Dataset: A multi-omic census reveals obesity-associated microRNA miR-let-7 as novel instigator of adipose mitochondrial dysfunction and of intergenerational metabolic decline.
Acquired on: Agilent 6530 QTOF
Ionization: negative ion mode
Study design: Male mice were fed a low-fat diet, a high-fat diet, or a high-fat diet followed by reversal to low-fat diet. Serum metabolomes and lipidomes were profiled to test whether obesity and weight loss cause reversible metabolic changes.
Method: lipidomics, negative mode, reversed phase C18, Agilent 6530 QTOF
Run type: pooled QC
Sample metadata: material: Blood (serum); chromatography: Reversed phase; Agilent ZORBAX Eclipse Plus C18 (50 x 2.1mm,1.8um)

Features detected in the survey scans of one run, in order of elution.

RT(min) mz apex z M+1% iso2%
4.82 376.176 2.1e3 - - -
4.82 764.562 2.0e3 - - -
4.82 621.003 1.9e3 - - -
4.82 198.029 1.8e3 - - -
4.82 296.100 1.4e3 - - -
4.82 545.417 1.3e3 - - -
4.82 240.980 1.3e3 - - -
4.82 284.033 1.2e3 - - -
4.82 703.005 1.2e3 - - -
4.82 529.461 1.2e3 - - -
4.82 169.061 1.1e3 - - -
4.83 174.005 3.0e3 - - -
4.83 139.010 2.3e3 - - -
4.83 197.965 2.1e3 - - -
4.83 363.326 2.0e3 - - -
4.83 339.198 1.8e3 - - -
4.83 891.578 1.7e3 - - -
4.83 195.996 1.7e3 - - -
4.83 280.104 1.4e3 - - -
4.83 845.578 1.3e3 - - -
4.83 1440.855 1.3e3 1 71 -
4.83 490.284 1.2e3 - - -
4.83 844.559 1.2e3 - - -
4.83 770.550 1.2e3 - - -
4.83 145.034 1.1e3 - - -
4.84 135.033 2.3e3 - - -
4.84 105.020 1.8e3 - - -
4.84 795.533 1.7e3 - - -
4.84 378.100 1.6e3 - - -
4.84 278.190 1.6e3 - - -
4.84 869.585 1.5e3 - - -
4.84 821.543 1.5e3 - - -
4.84 297.244 1.2e3 - - -
4.84 797.538 3.0e3 1 49 -
4.84 558.458 1.5e3 - - -
4.84 713.511 1.4e3 - - -
4.84 100.042 1.2e3 - - -
4.84 254.221 1.2e3 - - -
4.84 409.307 1.2e3 - - -
4.84 180.975 1.1e3 - - -
4.85 1051.572 1.4e3 - - -
4.86 499.174 2.4e3 - - -
4.86 217.126 2.0e3 - - -
4.86 1002.567 1.8e3 - - -
4.86 672.521 1.5e3 - - -
4.86 473.282 1.2e3 - - -
4.86 794.540 1.1e3 - - -
4.86 280.237 1.1e3 - - -
4.88 337.238 2.9e3 - - -
4.88 339.329 1.5e3 - - -
4.88 321.003 1.3e3 - - -
4.88 1060.564 1.3e3 - - -
4.88 762.554 1.1e3 - - -
4.89 1036.564 1.2e3 1 62 -
4.89 979.574 1.1e3 - - -
4.89 225.006 2.6e3 - - -
4.89 850.563 2.1e3 1 62 -
4.89 313.084 1.8e3 - - -
4.90 794.550 1.2e3 - - -
4.91 954.566 2.5e3 1 52 29
4.91 475.213 2.1e3 - - -
4.92 826.561 2.8e3 1 63 -
4.92 766.534 1.8e3 - - -
4.92 717.571 1.8e3 1 35 -
4.92 1086.582 1.4e3 1 64 -
4.93 575.432 1.9e3 1 35 -
4.93 894.553 1.3e3 - - -
4.94 241.221 2.0e3 - - -
4.94 781.564 1.2e3 - - -
4.94 520.917 1.1e3 - - -
4.94 924.586 2.1e3 1 40 -
4.94 998.565 1.3e3 1 51 -
4.94 745.564 1.2e3 - - -
4.94 945.573 1.2e3 - - -
4.95 1004.579 3.1e3 1 56 29
4.95 761.570 3.0e3 1 38 -
4.95 895.570 1.6e3 - - -
4.95 949.578 1.2e3 1 50 -
4.96 780.560 2.0e3 - - -
4.96 994.578 1.9e3 1 65 -
4.96 285.184 1.7e3 - - -
4.96 1022.566 1.3e3 1 68 -
4.97 871.573 2.5e3 - - -
4.97 241.219 2.1e3 - - -
4.97 197.052 1.9e3 - - -
4.98 1052.585 1.3e3 1 78 -
4.99 224.028 3.0e3 - - -
4.99 1028.580 3.3e3 1 62 -
4.99 101.004 1.8e3 - - -
4.99 217.126 1.8e3 - - -
4.99 223.144 1.8e3 - - -
4.99 1110.584 1.5e3 1 63 -
4.99 212.105 1.4e3 - - -
4.99 579.409 1.3e3 - - -
4.99 431.182 1.2e3 - - -
4.99 456.999 1.1e3 - - -
4.99 702.545 1.1e3 1 60 -
4.99 223.186 1.1e3 - - -
5.00 971.582 2.4e3 1 38 -
5.01 778.556 1.5e3 1 35 -
